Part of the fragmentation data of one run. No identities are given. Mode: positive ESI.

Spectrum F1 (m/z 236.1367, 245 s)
142.123   100, 124.110   42, 136.051   28, 163.949   14, 168.980   12, 160.078   11, 192.082   10, 221.101   10, 149.959   10, 107.087   10,
92.014   9, 138.051   9, 51.942   9, 143.128   9

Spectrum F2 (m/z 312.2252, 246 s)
98.096   100, 184.110   34, 198.127   29, 196.122   28, 157.935   23, 226.164   23, 210.141   22, 120.947   20, 182.094   20, 306.081   20,
168.083   19, 268.202   18, 143.088   18, 145.052   18

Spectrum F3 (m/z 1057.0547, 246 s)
943.986   100, 944.966   42, 945.008   34, 651.288   30, 107.961   29, 132.987   26, 136.076   25, 207.095   22, 730.946   22, 728.645   21,
761.770   21, 750.954   20, 946.011   20, 466.995   20

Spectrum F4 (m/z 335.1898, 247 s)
190.088   100, 194.043   82, 100.117   60, 228.192   53, 263.113   53, 144.090   51, 188.081   50, 158.937   50, 150.019   48, 106.040   41,
136.044   38, 144.994   38, 185.107   33, 129.069   32

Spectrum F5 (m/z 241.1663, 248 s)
241.165   100, 182.082   75, 183.091   56, 156.069   55, 123.022   54, 197.111   50, 121.076   46, 208.113   45, 106.075   43, 119.072   41,
103.050   40, 180.079   40, 131.068   39, 160.118   39

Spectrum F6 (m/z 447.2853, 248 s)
242.920   100, 192.979   91, 342.239   91, 168.853   80, 211.124   80, 123.120   78, 183.025   78, 315.152   74, 349.386   72, 219.005   61,
317.187   57, 324.230   54, 387.894   54, 397.454   50

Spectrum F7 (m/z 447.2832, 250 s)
196.033   100, 183.016   96, 433.422   88, 239.092   86, 264.855   82, 409.826   82, 391.028   80, 186.903   78, 377.000   78, 137.135   76,
214.032   76, 215.116   74, 254.090   72, 276.817   72

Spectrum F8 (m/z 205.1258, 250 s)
106.062   100, 107.055   92, 162.129   88, 134.985   83, 149.119   81, 159.085   77, 162.918   67, 109.095   60, 163.129   44, 111.150   10

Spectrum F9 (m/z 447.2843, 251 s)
187.075   100, 381.955   100, 236.970   94, 295.186   86, 142.125   84, 378.919   80, 306.189   76, 429.824   73, 123.113   71, 333.132   69,
176.849   65, 323.224   65, 137.130   63, 305.242   63

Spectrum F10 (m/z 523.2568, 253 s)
523.256   100, 332.134   68, 287.132   42, 205.079   42, 227.126   41, 233.093   35, 330.902   33, 140.993   33, 258.100   33, 316.096   32,
468.207   32, 422.207   31, 347.833   30, 149.121   29

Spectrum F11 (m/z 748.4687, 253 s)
158.115   100, 523.941   39, 564.999   38, 308.855   36, 324.205   33, 297.983   32, 734.766   31, 116.108   29, 394.907   29, 505.822   29,
154.091   29, 508.925   29, 606.718   28, 544.750   27

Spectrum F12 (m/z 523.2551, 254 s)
332.134   100, 288.144   64, 245.099   37, 287.136   31, 378.189   30, 331.122   29, 286.132   25, 467.205   23, 289.146   22, 423.200   20,
221.102   17, 468.198   17, 234.105   16, 247.118   16

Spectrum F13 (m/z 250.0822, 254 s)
250.083   100, 128.050   46, 144.044   40, 222.091   39, 234.960   26, 207.100   23, 206.094   22, 116.047   22, 162.047   21, 195.996   21,
114.923   20, 208.104   20, 190.958   19, 190.043   18

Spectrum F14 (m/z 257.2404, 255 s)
211.076   100, 165.070   69, 166.080   50, 193.061   50, 153.068   46, 129.069   45, 196.144   45, 214.009   44, 154.081   43, 203.942   43,
239.117   43, 74.914   42, 218.016   41, 169.060   40

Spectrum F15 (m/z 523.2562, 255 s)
332.135   100, 288.144   99, 523.261   73, 289.148   41, 287.138   33, 233.103   26, 245.103   25, 331.126   19, 422.188   18, 91.053   18,
467.202   17, 378.185   16, 333.139   16, 246.108   15

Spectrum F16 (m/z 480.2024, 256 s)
315.094   100, 359.124   60, 269.103   37, 316.097   34, 360.121   26, 148.112   25, 268.100   23, 283.064   21, 301.091   19, 210.092   17,
166.123   16, 285.063   16, 226.088   15, 239.089   14

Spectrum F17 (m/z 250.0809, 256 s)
250.083   100, 206.103   57, 222.094   57, 128.047   40, 223.088   24, 129.050   24, 109.905   23, 199.071   19, 203.155   19, 56.061   18,
116.045   18, 174.993   18, 206.036   18, 146.058   17

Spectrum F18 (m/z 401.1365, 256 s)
234.053   100, 139.120   67, 235.058   50, 236.062   49, 111.096   39, 150.823   39, 164.084   38, 194.081   36, 204.087   35, 238.050   35,
279.143   34, 96.078   33, 121.059   33, 100.070   32

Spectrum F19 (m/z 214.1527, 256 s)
171.104   100, 150.964   35, 157.088   32, 158.092   32, 131.075   29, 170.098   27, 185.112   26, 172.109   25, 184.111   25, 110.966   24,
129.068   22, 101.060   14

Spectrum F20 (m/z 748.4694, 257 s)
158.117   100, 116.108   21, 159.123   15, 116.071   15, 113.058   12, 115.081   12, 745.025   11, 516.270   10, 746.960   10, 558.358   9,
158.160   9, 98.092   8, 176.138   8, 323.009   8

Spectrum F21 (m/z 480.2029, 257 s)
315.097   100, 301.089   43, 148.109   34, 250.089   29, 269.104   28, 247.092   26, 197.063   24, 284.194   24, 359.125   24, 120.086   23,
327.337   23, 353.910   23, 316.104   23, 237.111   22

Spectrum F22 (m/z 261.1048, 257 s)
151.067   100, 261.107   85, 105.069   84, 245.022   79, 250.155   78, 83.887   73, 212.080   70, 115.049   69, 154.076   63, 186.123   60,
196.917   60, 147.950   59, 166.074   59, 195.072   58

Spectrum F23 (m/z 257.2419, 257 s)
211.074   100, 153.069   62, 141.069   50, 115.058   49, 165.070   43, 211.257   29, 94.882   28, 167.086   28, 181.072   27, 164.903   27,
152.060   26, 212.088   26, 168.053   25, 70.023   24

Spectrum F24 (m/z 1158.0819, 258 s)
237.107   100, 944.045   17, 238.119   15, 227.153   14, 235.132   12, 263.131   12, 255.128   12, 943.973   12, 927.844   11, 222.076   11,
812.727   11, 853.240   11, 774.229   10, 783.768   10

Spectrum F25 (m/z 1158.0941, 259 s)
237.109   100, 943.985   22, 237.151   17, 238.120   17, 241.059   13, 943.941   11, 810.658   11, 107.967   11, 132.989   11, 165.927   11,
889.757   11, 1082.623   11, 422.024   10, 795.457   10

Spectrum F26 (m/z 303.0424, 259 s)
229.053   100, 115.056   96, 173.063   60, 89.012   55, 119.085   55, 225.070   54, 153.021   51, 95.051   49, 158.087   46, 301.208   46,
200.103   44, 203.030   42, 234.946   42, 244.938   42

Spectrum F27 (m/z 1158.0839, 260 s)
237.109   100, 239.086   17, 594.892   15, 118.961   12, 209.116   12, 239.117   11, 238.075   10, 240.093   10, 707.646   10, 238.108   10,
212.155   10, 1096.064   10, 612.704   9, 519.382   9

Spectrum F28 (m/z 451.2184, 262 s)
237.111   100, 238.113   40, 287.124   30, 323.242   27, 239.096   26, 297.050   25, 149.036   23, 208.777   23, 242.068   23, 344.825   23,
207.109   23, 236.159   21, 239.080   21, 239.084   19

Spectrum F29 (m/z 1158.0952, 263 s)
237.110   100, 189.122   36, 239.089   33, 238.117   28, 236.168   23, 668.914   21, 240.155   20, 349.037   20, 760.364   19, 822.648   19,
250.177   18, 710.874   18, 667.772   17, 787.065   17

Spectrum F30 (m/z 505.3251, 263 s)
315.096   100, 174.127   75, 269.098   25, 316.100   22, 91.052   19, 226.091   18, 283.073   17, 240.118   15, 192.136   15, 175.131   15,
299.082   13, 298.095   13, 254.073   13, 241.066   12

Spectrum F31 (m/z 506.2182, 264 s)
315.097   100, 174.128   51, 91.055   29, 316.099   26, 301.089   24, 226.085   22, 175.129   21, 192.136   16, 269.098   14, 268.097   14,
283.068   13, 211.087   12, 298.089   11, 196.970   9

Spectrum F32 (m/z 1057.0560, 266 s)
943.995   100, 136.072   69, 158.964   32, 154.086   29, 422.854   29, 114.103   27, 405.767   27, 531.738   25, 539.398   25, 944.985   25,
812.626   23, 810.794   23, 813.750   22, 830.138   22

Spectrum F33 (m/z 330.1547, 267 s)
166.075   100, 201.047   65, 203.043   40, 165.068   37, 202.051   21, 206.889   15, 257.129   14, 145.047   13, 46.919   13, 179.928   13,
284.295   12, 176.992   11, 204.047   11, 212.100   11

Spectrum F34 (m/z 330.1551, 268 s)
166.077   100, 165.069   50, 201.047   46, 203.047   28, 167.080   19, 202.047   15, 139.885   7, 204.044   7, 159.962   7, 105.061   6,
185.180   6, 234.931   6, 311.253   6, 133.838   5

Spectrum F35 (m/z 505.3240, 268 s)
352.948   100, 382.320   81, 464.890   78, 376.158   73, 503.252   72, 221.131   70, 358.836   70, 102.089   63, 115.043   63, 187.966   61,
355.132   61, 278.167   59, 234.904   58, 136.069   56

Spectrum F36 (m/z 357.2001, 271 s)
173.092   100, 147.077   78, 143.080   76, 171.079   69, 339.186   67, 197.093   54, 199.110   52, 121.066   50, 161.104   50, 237.930   48,
210.107   47, 179.109   46, 233.125   46, 148.080   45

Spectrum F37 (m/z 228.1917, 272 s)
144.079   100, 187.095   53, 109.105   52, 132.045   52, 132.082   52, 116.001   50, 158.092   49, 200.111   46, 179.072   45, 107.082   44,
151.043   43, 199.048   39, 196.102   35, 104.956   31

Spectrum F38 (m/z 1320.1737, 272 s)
943.985   100, 399.194   94, 944.992   58, 417.210   54, 400.199   38, 210.878   33, 415.170   33, 767.587   30, 133.983   30, 692.065   28,
804.459   28, 875.807   27, 848.260   25, 209.986   24

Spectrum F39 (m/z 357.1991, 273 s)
171.083   100, 147.080   97, 195.106   61, 273.123   57, 161.098   50, 288.147   49, 209.139   48, 212.053   44, 265.157   43, 248.135   42,
83.907   42, 123.079   42, 135.086   42, 131.086   41

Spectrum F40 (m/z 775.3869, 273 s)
399.192   100, 417.200   48, 400.197   21, 418.198   15, 379.173   15, 544.104   12, 383.145   11, 253.044   10, 395.136   10, 303.010   10,
377.146   9, 388.957   9, 352.167   9, 693.044   9

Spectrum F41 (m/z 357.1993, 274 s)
147.082   100, 237.123   97, 158.072   86, 211.107   78, 171.083   74, 149.094   65, 65.919   55, 225.128   54, 223.100   53, 222.095   52,
123.015   51, 128.069   51, 107.086   48, 243.119   48

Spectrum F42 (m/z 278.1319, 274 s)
177.139   100, 107.084   57, 134.100   46, 135.115   42, 152.141   42, 177.169   30, 149.021   23, 91.020   22, 153.150   20, 185.090   19,
91.051   18, 178.167   18, 136.118   18, 156.007   17

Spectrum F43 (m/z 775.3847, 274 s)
399.197   100, 400.200   56, 200.060   38, 397.224   37, 621.514   37, 307.056   36, 676.979   35, 223.904   34, 447.864   34, 284.888   33,
529.211   33, 651.383   33, 415.040   32, 417.197   32

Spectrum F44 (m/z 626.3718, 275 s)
250.176   100, 251.125   64, 251.181   22, 399.191   18, 250.750   6, 134.059   6, 207.049   6, 538.912   6, 210.199   5, 67.932   5,
186.093   5, 417.200   5, 252.186   5, 377.177   5

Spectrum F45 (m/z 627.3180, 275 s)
250.176   100, 251.123   43, 399.196   14, 379.178   9, 251.180   8, 146.944   7, 55.991   6, 399.158   6, 400.149   6, 417.200   6,
400.218   6, 469.846   6, 193.092   6, 431.828   6

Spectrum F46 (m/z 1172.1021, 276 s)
251.123   100, 943.994   32, 252.128   25, 115.019   16, 675.778   16, 195.247   15, 938.350   15, 253.129   14, 975.046   14, 562.111   14,
250.173   14, 414.120   13, 730.073   13, 133.984   13

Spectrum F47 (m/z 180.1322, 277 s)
137.045   100, 120.050   34, 134.977   27, 139.988   27, 121.043   26, 134.006   22, 138.848   16, 166.058   15, 83.117   10

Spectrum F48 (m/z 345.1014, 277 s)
284.090   100, 345.104   46, 236.065   41, 208.074   33, 196.073   29, 267.091   26, 256.098   24, 269.095   24, 268.095   23, 194.075   20,
127.066   17, 226.285   17, 131.073   17, 168.088   17

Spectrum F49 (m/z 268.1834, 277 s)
197.117   100, 184.111   97, 199.104   81, 121.061   75, 131.080   75, 53.017   74, 134.943   72, 183.089   72, 185.117   72, 186.017   72,
212.039   72, 106.068   60, 194.914   60, 196.116   60

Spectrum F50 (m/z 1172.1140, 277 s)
251.125   100, 237.825   14, 735.072   12, 943.982   11, 253.126   11, 695.713   11, 237.111   10, 252.134   10, 262.941   10, 582.677   10,
737.794   10, 250.176   9, 947.731   9, 588.775   9

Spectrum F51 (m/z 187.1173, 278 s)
143.076   100, 165.110   60, 124.999   55, 126.965   53, 141.030   52, 166.903   51, 129.059   43, 108.093   39, 143.014   39, 155.066   39,
169.078   39, 175.030   39, 100.934   37, 144.996   34

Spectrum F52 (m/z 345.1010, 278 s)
284.093   100, 224.067   52, 268.098   52, 237.066   42, 252.063   40, 269.097   37, 285.093   35, 236.070   29, 196.074   24, 225.078   22,
181.074   22, 256.098   20, 208.074   19, 192.065   18

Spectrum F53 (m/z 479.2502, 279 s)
250.177   100, 251.123   23, 197.061   19, 251.183   18, 252.128   9, 163.073   8, 164.081   8, 255.007   7, 76.915   7, 311.066   6,
313.130   6, 182.161   6, 254.947   6, 117.067   6

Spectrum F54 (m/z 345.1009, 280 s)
284.093   100, 268.097   46, 224.071   42, 285.090   35, 236.069   30, 253.064   30, 196.076   29, 237.072   26, 256.099   21, 252.061   19,
210.094   16, 208.078   15, 178.186   13, 181.064   13

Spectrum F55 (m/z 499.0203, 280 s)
337.981   100, 339.982   53, 170.962   45, 168.965   43, 341.980   24, 389.004   17, 338.984   15, 345.872   15, 270.125   15, 345.128   15,
158.967   14, 160.060   14, 392.013   14, 249.123   14

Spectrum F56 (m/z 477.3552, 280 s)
250.175   100, 251.171   37, 360.973   18, 317.932   16, 80.100   15, 249.903   15, 323.059   15, 164.081   14, 231.051   14, 335.855   14,
385.221   14, 325.913   14, 69.931   13, 285.104   13

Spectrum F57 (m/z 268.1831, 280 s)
144.080   100, 183.087   92, 153.070   61, 198.125   54, 128.060   53, 177.915   53, 243.097   53, 197.108   51, 118.059   50, 98.984   49,
75.936   46, 169.109   46, 184.096   45, 180.072   41

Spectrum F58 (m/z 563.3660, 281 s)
337.105   100, 469.251   100, 494.016   100, 238.966   96, 394.381   96, 447.869   86, 294.838   84, 324.141   84, 503.721   84, 309.167   82,
335.140   82, 179.096   80, 502.199   80, 533.488   79

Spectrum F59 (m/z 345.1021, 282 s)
284.092   100, 268.094   47, 224.069   24, 236.068   19, 256.097   19, 252.068   17, 267.088   16, 285.095   13, 208.074   13, 181.075   12,
237.065   11, 225.078   11, 140.049   11, 240.230   10

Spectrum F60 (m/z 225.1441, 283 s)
195.101   100, 177.091   61, 210.124   53, 149.095   49, 121.065   25, 109.067   22, 170.097   21, 171.103   21, 184.106   18, 121.100   17,
154.063   17, 95.088   15, 139.118   15, 168.080   15

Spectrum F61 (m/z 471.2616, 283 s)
247.131   100, 250.177   35, 251.186   19, 266.143   15, 220.773   13, 203.042   11, 306.928   11, 175.067   11, 249.114   11, 378.028   11,
164.817   10, 54.951   10, 196.172   10, 112.920   10

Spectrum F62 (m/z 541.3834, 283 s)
216.952   100, 385.964   49, 368.878   23, 250.177   21, 481.296   16, 284.123   16, 358.078   16, 386.981   16, 365.921   15, 539.416   15,
234.074   15, 276.979   14, 351.018   14, 269.857   13

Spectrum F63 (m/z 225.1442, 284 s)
195.103   100, 168.080   83, 210.123   79, 149.095   71, 177.090   47, 123.081   46, 109.065   33, 121.060   32, 149.059   30, 95.084   29,
153.053   27, 93.067   25, 147.082   23, 91.058   23

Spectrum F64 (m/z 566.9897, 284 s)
566.997   100, 216.950   82, 564.373   67, 180.000   56, 385.967   54, 387.963   34, 345.106   33, 301.982   32, 311.003   32, 152.007   30,
413.133   30, 524.575   29, 292.971   26, 142.006   26

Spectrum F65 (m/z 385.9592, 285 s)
216.951   100, 53.986   15, 295.220   13, 157.105   13, 134.103   12, 202.104   12, 149.053   12, 275.157   12, 384.311   12, 80.968   11,
153.065   11, 200.077   11, 324.209   11, 271.150   10

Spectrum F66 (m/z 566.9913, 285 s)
216.950   100, 566.997   80, 170.014   39, 385.965   39, 386.957   36, 221.154   32, 564.375   32, 140.001   31, 139.979   30, 485.940   27,
563.365   27, 424.973   26, 563.991   26, 372.027   25

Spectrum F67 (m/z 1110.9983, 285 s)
566.998   100, 568.994   36, 568.001   34, 563.989   28, 570.000   13, 564.997   8, 353.831   7, 564.482   7, 981.453   7, 565.472   6,
566.484   6, 571.010   6, 874.959   6, 219.984   6

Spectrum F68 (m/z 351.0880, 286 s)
216.953   100, 154.076   80, 141.013   65, 145.054   63, 184.087   57, 176.111   53, 224.079   52, 232.022   49, 255.103   49, 195.084   47,
197.099   47, 115.032   43, 228.096   43, 349.055   43

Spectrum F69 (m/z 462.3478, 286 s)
462.354   100, 362.258   76, 163.113   71, 253.101   70, 140.012   49, 98.098   48, 223.053   47, 84.043   45, 192.062   42, 222.079   42,
203.145   41, 210.115   40, 219.174   40, 284.080   38

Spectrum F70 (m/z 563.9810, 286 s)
216.950   100, 170.013   37, 562.357   27, 418.906   27, 140.002   26, 349.922   26, 349.997   26, 291.984   25, 171.986   24, 251.984   23,
293.039   22, 531.921   22, 561.358   22, 232.020   22

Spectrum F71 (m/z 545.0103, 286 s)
216.951   100, 385.965   40, 387.963   18, 386.967   10, 217.954   6

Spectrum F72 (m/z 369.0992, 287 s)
224.093   100, 192.067   86, 284.097   77, 171.113   42, 184.971   39, 165.076   38, 253.108   37, 236.067   34, 143.085   34, 164.066   34,
225.098   34, 279.080   33, 50.901   32, 226.080   32

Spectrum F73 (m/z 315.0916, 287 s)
195.096   100, 180.068   73, 194.084   63, 209.071   63, 119.075   51, 218.188   51, 221.071   48, 260.056   47, 114.014   45, 210.076   45,
254.159   45, 262.061   45, 115.065   44, 168.995   44

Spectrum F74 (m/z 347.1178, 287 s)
194.084   100, 195.089   93, 254.103   84, 223.086   71, 253.095   44, 196.095   41, 193.076   31, 239.078   31, 268.099   30, 183.091   29,
211.087   28, 167.072   22, 140.045   22, 170.061   21

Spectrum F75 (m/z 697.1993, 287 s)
369.105   100, 370.108   30, 351.095   19, 519.295   15, 352.040   12, 470.886   12, 391.198   11, 409.887   11, 140.075   11, 167.083   11,
284.100   11, 394.065   11, 616.315   10, 349.159   10

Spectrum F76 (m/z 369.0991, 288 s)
224.089   100, 284.089   50, 192.063   42, 268.096   42, 167.084   34, 149.042   31, 253.090   26, 164.068   25, 165.071   22, 225.095   20,
270.114   20, 247.126   16, 153.819   15, 141.069   14

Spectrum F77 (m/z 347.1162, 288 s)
254.104   100, 195.092   90, 223.084   63, 253.097   60, 211.086   49, 194.085   45, 193.074   43, 196.096   38, 169.076   30, 168.079   27,
224.091   26, 183.091   26, 239.082   25, 180.068   24

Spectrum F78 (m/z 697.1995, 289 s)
369.096   100, 142.063   39, 301.868   30, 342.843   30, 201.937   28, 276.082   28, 620.775   28, 347.113   27, 320.984   26, 354.168   26,
386.969   26, 504.936   26, 370.099   25, 224.100   24

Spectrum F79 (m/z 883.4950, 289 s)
537.395   100, 369.109   67, 538.391   30, 539.409   23, 370.100   21, 351.090   20, 502.769   17, 627.398   16, 636.906   16, 732.367   15,
184.901   14, 408.831   14, 394.242   14, 698.026   14

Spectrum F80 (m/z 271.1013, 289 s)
183.094   100, 198.128   97, 172.075   77, 223.084   77, 45.944   60, 128.055   60, 149.060   59, 185.119   53, 211.060   53, 131.970   52,
154.057   52, 151.003   49, 172.109   48, 194.081   46

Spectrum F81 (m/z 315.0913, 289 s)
195.090   100, 168.075   55, 179.060   38, 254.104   34, 154.062   33, 223.090   32, 194.083   32, 226.085   32, 192.068   25, 169.079   25,
208.074   21, 253.091   18, 221.069   17, 181.876   17

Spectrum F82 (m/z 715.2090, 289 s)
369.106   100, 370.106   23, 224.090   13, 351.093   12, 371.114   5, 253.090   4

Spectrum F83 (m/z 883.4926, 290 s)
537.390   100, 369.098   53, 538.392   29, 173.124   21, 677.455   21, 369.149   19, 485.703   19, 251.132   17, 284.073   17, 464.777   17,
440.770   16, 475.749   16, 833.720   16, 498.143   15

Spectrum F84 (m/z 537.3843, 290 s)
537.387   100, 240.917   39, 422.813   34, 142.158   33, 287.951   33, 341.047   33, 284.224   30, 403.169   30, 453.896   30, 219.061   29,
476.844   29, 376.899   28, 204.018   27, 347.896   27

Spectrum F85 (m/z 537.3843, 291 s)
537.385   100, 369.206   48, 253.107   43, 382.012   42, 440.849   42, 251.131   41, 295.011   40, 390.874   39, 291.110   36, 209.110   35,
137.993   31, 254.184   31, 349.899   31, 206.894   30

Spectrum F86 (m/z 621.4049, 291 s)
187.930   100, 535.480   91, 245.137   89, 172.083   88, 125.061   86, 537.356   86, 364.809   79, 311.892   75, 410.128   72, 458.891   72,
240.087   68, 330.680   67, 432.783   65, 231.057   61

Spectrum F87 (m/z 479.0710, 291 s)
195.045   100, 139.059   35, 134.084   29, 160.020   29, 163.081   28, 319.879   27, 155.014   26, 151.064   25, 159.039   25, 395.805   25,
195.083   25, 249.032   25, 303.866   24, 128.172   24

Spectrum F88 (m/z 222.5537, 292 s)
149.025   100, 150.022   36, 103.050   31, 134.096   31, 121.026   29, 195.092   28, 103.953   27, 97.992   27, 136.941   26, 141.940   26,
220.190   24, 157.957   23, 179.055   22, 150.901   21

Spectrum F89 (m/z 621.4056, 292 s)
621.414   100, 221.187   5, 107.965   4, 203.907   4, 358.390   4, 482.423   4, 359.208   4, 538.390   4, 454.027   4, 117.071   4,
252.929   4, 490.862   3, 586.262   3, 445.189   3

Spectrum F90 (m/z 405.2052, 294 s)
183.061   100, 326.927   53, 132.068   42, 203.066   39, 115.058   37, 241.066   36, 246.054   35, 151.040   34, 339.120   34, 231.099   34,
310.884   34, 341.172   34, 204.138   33, 174.081   31

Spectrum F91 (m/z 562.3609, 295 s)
362.263   100, 363.273   100, 102.092   67, 562.368   67, 274.939   41, 288.921   39, 378.945   36, 458.696   35, 205.123   33, 140.063   33,
166.161   33, 219.166   33, 364.274   33, 394.235   33

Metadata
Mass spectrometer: maXis
Extract: methanol
Run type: standard
Dose: 10 µM
Project: NIH Pharmacologically Active Library
Accession: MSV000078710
